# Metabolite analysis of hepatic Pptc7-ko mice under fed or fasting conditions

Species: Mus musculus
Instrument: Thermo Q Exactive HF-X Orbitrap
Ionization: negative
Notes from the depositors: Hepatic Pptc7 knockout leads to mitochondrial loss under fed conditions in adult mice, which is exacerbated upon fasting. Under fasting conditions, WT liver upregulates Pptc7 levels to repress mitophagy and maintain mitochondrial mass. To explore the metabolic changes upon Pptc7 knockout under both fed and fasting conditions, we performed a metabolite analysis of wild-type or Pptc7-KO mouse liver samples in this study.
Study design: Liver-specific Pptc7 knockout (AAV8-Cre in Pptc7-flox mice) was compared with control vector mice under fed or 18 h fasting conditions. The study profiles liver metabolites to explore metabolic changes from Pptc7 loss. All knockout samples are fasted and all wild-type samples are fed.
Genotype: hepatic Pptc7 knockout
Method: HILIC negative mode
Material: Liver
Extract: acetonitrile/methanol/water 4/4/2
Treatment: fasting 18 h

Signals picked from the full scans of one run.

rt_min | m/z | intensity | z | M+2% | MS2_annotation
10.13 | 125.003 | 8.2e6 | - | - |
10.13 | 624.066 | 6.0e6 | 1 | 19 |
10.16 | 348.087 | 1.7e7 | 1 | 3 |
10.18 | 572.080 | 2.0e7 | 1 | 5 |
10.20 | 286.060 | 8.2e7 | 1 | 4 |
10.20 | 166.017 | 2.2e7 | 1 | 4 | C4H8NO4S-
10.20 | 116.927 | 6.8e6 | - | - |
10.21 | 383.114 | 1.2e7 | 1 | 4 | S-adenosylhomocysteine, C14H20N6O5S [M-H]-
10.25 | 146.965 | 2.7e7 | - | - |
10.25 | 217.002 | 6.4e6 | - | - |
10.28 | 130.050 | 2.7e7 | 1 | 1 |
10.29 | 348.087 | 1.2e7 | 1 | 3 |
10.31 | 161.045 | 8.9e7 | 1 | 1 | Meglutol, C6H10O5 [M-H]-
10.31 | 195.050 | 3.9e7 | 1 | 1 | C6H12O7 [M-H]-
10.31 | 664.118 | 1.8e7 | 1 | 5 |
10.31 | 175.024 | 6.0e6 | 1 | - |
10.32 | 159.029 | 1.6e8 | 1 | 1 |
10.32 | 224.023 | 1.9e7 | 1 | 4 |
10.32 | 115.039 | 1.8e7 | 1 | - |
10.32 | 194.905 | 1.2e7 | - | - |
10.33 | 118.050 | 4.1e7 | 1 | 1 | C4H9NO3 [M-H]-
10.33 | 417.571 | 7.1e6 | 2 | - |
10.38 | 102.055 | 1.1e7 | 1 | - |
10.39 | 146.965 | 2.9e7 | - | - |
10.40 | 232.924 | 1.6e7 | - | - |
10.40 | 313.931 | 1.3e7 | - | - |
10.44 | 286.060 | 1.4e7 | 1 | 4 | C8H16NO8S-
10.45 | 235.953 | 1.8e7 | - | - |
10.47 | 88.039 | 5.4e7 | 1 | - |
10.47 | 145.013 | 2.9e7 | 1 | 1 | C5H5O5-
10.47 | 130.061 | 2.6e7 | 1 | 1 | C4H8N3O2-
10.47 | 101.023 | 1.1e7 | 1 | - |
10.49 | 246.098 | 1.1e7 | 1 | - | C10H16NO6-
10.50 | 202.071 | 3.4e8 | 1 | 1 | C8H12NO5-
10.50 | 135.029 | 3.5e7 | 1 | 1 |
10.50 | 158.081 | 6.4e6 | 1 | - |
10.50 | 160.061 | 6.2e6 | 1 | - |
10.50 | 301.997 | 9.7e6 | 1 | - |
10.52 | 82.953 | 1.8e7 | - | - |
10.52 | 382.074 | 6.6e6 | 1 | 8 |
10.53 | 287.981 | 2.3e7 | 1 | - |
10.53 | 84.950 | 6.4e6 | - | - |
10.54 | 128.034 | 5.5e7 | 1 | 1 | C5H6NO3-
10.54 | 102.055 | 1.6e7 | 1 | - |
10.54 | 100.076 | 6.9e6 | 1 | - |
10.55 | 146.045 | 8.0e6 | 1 | - | C5H8NO4-
10.56 | 188.056 | 1.2e9 | 1 | 1 | N-acetyl-dl-glutamic acid, C7H11NO5 [M-H]-
10.56 | 144.066 | 5.0e7 | 1 | 1 | C6H10NO3-
10.56 | 170.045 | 2.0e7 | 1 | - |
10.57 | 403.555 | 3.2e7 | 2 | - |
10.60 | 161.045 | 1.7e8 | 1 | 1 | C6H9O5-
10.60 | 125.017 | 4.4e7 | 1 | 4 | C5H5N2S-
10.60 | 228.081 | 8.6e6 | 1 | 5 |
10.60 | 98.006 | 8.4e6 | - | - |
10.61 | 117.018 | 1.9e8 | 1 | 1 |
10.61 | 179.055 | 3.2e7 | 1 | - |
10.61 | 239.077 | 2.3e7 | 1 | 2 |
10.61 | 193.035 | 2.3e7 | 1 | - | C6H9O7-
10.61 | 174.040 | 2.1e7 | 1 | - |
10.61 | 73.028 | 1.2e7 | 1 | - |
10.62 | 108.011 | 1.0e8 | 1 | 5 |
10.62 | 558.064 | 6.5e7 | 1 | - | C15H22N5O14P2-
10.63 | 288.120 | 2.8e8 | 1 | 1 |
10.63 | 213.007 | 8.5e6 | - | - |
10.64 | 147.029 | 1.5e8 | 1 | 1 | C5H7O5-
10.64 | 135.029 | 9.1e7 | 1 | 1 |
10.64 | 129.018 | 2.2e7 | 1 | - |
10.64 | 194.905 | 1.4e7 | - | - |
10.64 | 173.008 | 1.3e7 | 1 | - |
10.64 | 152.985 | 7.7e6 | - | - |
10.65 | 303.035 | 1.1e7 | 2 | - |
10.65 | 273.038 | 6.9e6 | 1 | - |
10.65 | 684.051 | 6.0e6 | 1 | 8 |
10.66 | 606.075 | 2.3e8 | 1 | 5 |
10.66 | 302.533 | 6.8e7 | 1 | - |
10.67 | 145.050 | 1.4e7 | 1 | - |
10.70 | 306.076 | 1.2e9 | 1 | 4 |
10.70 | 272.089 | 4.4e7 | 1 | 1 | C10H14N3O6-
10.70 | 156.029 | 2.7e7 | 1 | - | C6H6NO4-
10.70 | 174.040 | 1.7e7 | 1 | - | C6H8NO5-
10.70 | 328.058 | 1.3e7 | 1 | 4 |
10.70 | 613.160 | 9.6e6 | 1 | 8 |
10.70 | 288.066 | 7.4e6 | 1 | 6 |
10.70 | 112.039 | 6.6e6 | 1 | - |
10.71 | 382.550 | 3.7e7 | 2 | - |
10.71 | 305.728 | 6.4e6 | 1 | - |
10.72 | 145.061 | 3.9e8 | 1 | 1 | C5H9N2O3-
10.72 | 127.050 | 2.1e7 | 1 | - | C5H7N2O2-
10.72 | 128.034 | 1.6e7 | 1 | - | C5H6NO3-
10.72 | 766.108 | 7.7e6 | 1 | 12 | C21H35N7O16P3S-
10.72 | 306.420 | 6.1e6 | 1 | - |
10.73 | 131.034 | 5.9e7 | 1 | - | C5H7O4-
10.73 | 218.066 | 1.4e7 | - | - | C8H12NO6-
10.74 | 161.045 | 4.6e7 | 1 | 1 | C6H9O5-
10.74 | 87.044 | 7.2e6 | 1 | - |
10.77 | 71.013 | 6.7e6 | 1 | - |
10.78 | 133.013 | 7.4e8 | 1 | 1 | C4H5O5-
10.78 | 115.003 | 5.0e7 | 1 | 1 |
10.79 | 232.924 | 1.5e7 | - | - |
10.82 | 351.057 | 1.8e7 | 1 | - | C12H15O12-
10.83 | 131.045 | 1.0e7 | 1 | - |
10.84 | 282.020 | 1.2e7 | 2 | - |
10.84 | 194.905 | 9.8e6 | - | - |
10.85 | 565.048 | 2.1e8 | 1 | 5 | Uridine diphosphate glucose, C15H24N2O17P2 [M-H]-
10.85 | 74.024 | 1.7e8 | 1 | - |
10.85 | 234.061 | 1.6e7 | 1 | - | C8H12NO7-
10.85 | 587.029 | 7.4e6 | 1 | 6 |
10.87 | 146.045 | 5.2e8 | 1 | 1 | C5H9NO4 [M-H]-
10.87 | 102.055 | 4.9e7 | 1 | 1 |
10.87 | 128.034 | 4.0e7 | 1 | - | C5H6NO3-
10.88 | 104.034 | 3.5e7 | 1 | - |
10.89 | 177.040 | 1.7e7 | 1 | - | C6H9O6-
10.90 | 132.029 | 6.2e7 | 1 | 1 | C4H7NO4 [M-H]-
10.90 | 88.039 | 7.2e6 | 1 | - |
10.92 | 540.054 | 6.5e7 | 1 | 4 |
10.92 | 662.102 | 3.2e7 | 1 | 5 |
10.95 | 346.055 | 1.3e9 | 1 | 2 |
10.95 | 693.119 | 5.2e7 | 1 | 6 | C20H27N10O14P2-
10.95 | 428.058 | 7.8e6 | 1 | - |
10.95 | 345.637 | 5.9e6 | 1 | 25 |
10.97 | 332.030 | 5.7e7 | 2 | - |
10.98 | 424.033 | 9.3e7 | 1 | 3 |
10.98 | 351.097 | 2.0e7 | 1 | 5 |
10.98 | 333.059 | 1.7e7 | 1 | - | C9H18O11P-
10.98 | 406.022 | 1.4e7 | 1 | - |
10.98 | 502.010 | 1.1e7 | 1 | 10 |
10.98 | 665.069 | 8.2e6 | 1 | 8 |
11.01 | 235.953 | 8.4e6 | - | - |
11.02 | 310.902 | 9.6e6 | 1 | 13 |
11.02 | 297.065 | 8.3e6 | - | - |
11.02 | 292.891 | 8.1e6 | - | - |
11.02 | 154.061 | 6.9e6 | - | - |
11.03 | 232.924 | 3.9e7 | - | - |
11.03 | 194.905 | 3.1e7 | - | - |
11.03 | 82.953 | 1.8e7 | - | - |
11.03 | 84.950 | 7.0e6 | - | - |
11.04 | 96.959 | 4.8e8 | 1 | 5 |
11.04 | 174.937 | 1.0e8 | - | - |
11.04 | 270.925 | 1.2e7 | - | - |
11.04 | 176.933 | 7.4e6 | - | - |
11.04 | 233.924 | 6.1e6 | 1 | 7 |
11.05 | 252.914 | 3.7e7 | - | - |
11.06 | 629.135 | 1.2e7 | 1 | 6 |
11.08 | 439.566 | 8.3e6 | 2 | - |
11.09 | 174.088 | 1.7e8 | 1 | 1 |
11.09 | 131.082 | 1.5e8 | 1 | - | C5H11N2O2-
11.09 | 132.085 | 8.1e6 | 1 | - |
11.10 | 182.043 | 1.2e7 | 1 | - |
11.11 | 160.061 | 1.3e9 | 1 | 1 |
11.11 | 142.050 | 5.9e7 | 1 | 1 |
11.11 | 116.071 | 5.3e7 | 1 | - |
11.11 | 88.039 | 1.2e7 | 1 | - |
11.11 | 98.060 | 7.9e6 | 1 | - |
11.12 | 289.067 | 9.2e6 | 1 | - |
11.15 | 323.028 | 4.5e8 | 1 | 2 |
11.15 | 112.936 | 1.3e8 | - | - |
11.15 | 647.064 | 1.4e7 | 1 | - |
11.15 | 114.932 | 1.2e7 | - | - |
11.16 | 401.006 | 1.6e8 | 1 | 2 |
11.16 | 478.983 | 2.2e7 | 1 | 8 |
11.16 | 382.995 | 2.1e7 | 1 | - |
11.16 | 422.954 | 7.9e6 | 1 | - |
11.16 | 588.075 | 6.3e6 | 1 | - | GDP-L-fucose, C16H25N5O15P2 [M-H]-
11.18 | 188.962 | 1.1e8 | 1 | 3 |
11.18 | 110.984 | 3.6e7 | 1 | - |
11.18 | 266.940 | 2.9e7 | - | - |
11.18 | 82.953 | 1.9e7 | - | - |
11.18 | 84.950 | 6.7e6 | - | - |
11.18 | 494.988 | 6.5e6 | 1 | - |
11.19 | 560.140 | 1.0e7 | 1 | 6 |
11.19 | 282.944 | 9.6e6 | - | - |
11.19 | 342.911 | 7.5e6 | - | - |
11.20 | 300.000 | 1.6e7 | 1 | - |
11.20 | 174.937 | 8.7e6 | - | - |
11.20 | 601.009 | 7.2e6 | 1 | - |
11.21 | 579.027 | 3.2e8 | 1 | 5 | Uridine 5'-diphosphoglucuronic acid, C15H22N2O18P2 [M-H]-
11.21 | 289.010 | 1.4e8 | 1 | - |
11.21 | 402.995 | 5.2e7 | 1 | 2 |
11.21 | 289.511 | 2.3e7 | 2 | - |
11.21 | 657.004 | 1.5e7 | 1 | 8 |
11.21 | 375.992 | 1.4e7 | 2 | - |
11.21 | 386.033 | 1.3e7 | 1 | 10 |
11.21 | 175.024 | 9.7e6 | 1 | - |
11.21 | 113.023 | 8.4e6 | 1 | - |
11.21 | 426.022 | 2.2e8 | 1 | 3 |
11.22 | 503.999 | 6.0e7 | 1 | 4 |
11.22 | 448.004 | 8.9e6 | 1 | - |
11.22 | 225.007 | 8.3e6 | 1 | 4 |
11.22 | 581.976 | 6.0e6 | 1 | 11 |
11.23 | 310.902 | 7.9e6 | 1 | - |
11.23 | 292.891 | 7.1e6 | - | - |
11.26 | 347.039 | 2.5e7 | 1 | 2 | Inosine-5'-monophosphate, C10H13N4O8P [M-H]-
11.26 | 325.519 | 1.1e7 | 1 | - |
11.26 | 348.909 | 8.8e6 | - | - |
11.29 | 171.006 | 6.2e8 | 1 | 1 |
11.29 | 248.983 | 2.3e8 | - | - |
11.29 | 343.020 | 8.7e7 | 1 | 2 |
11.29 | 212.962 | 6.8e7 | 1 | 3 |
11.29 | 78.958 | 6.0e7 | - | - |
11.29 | 402.986 | 5.3e7 | 1 | 2 |
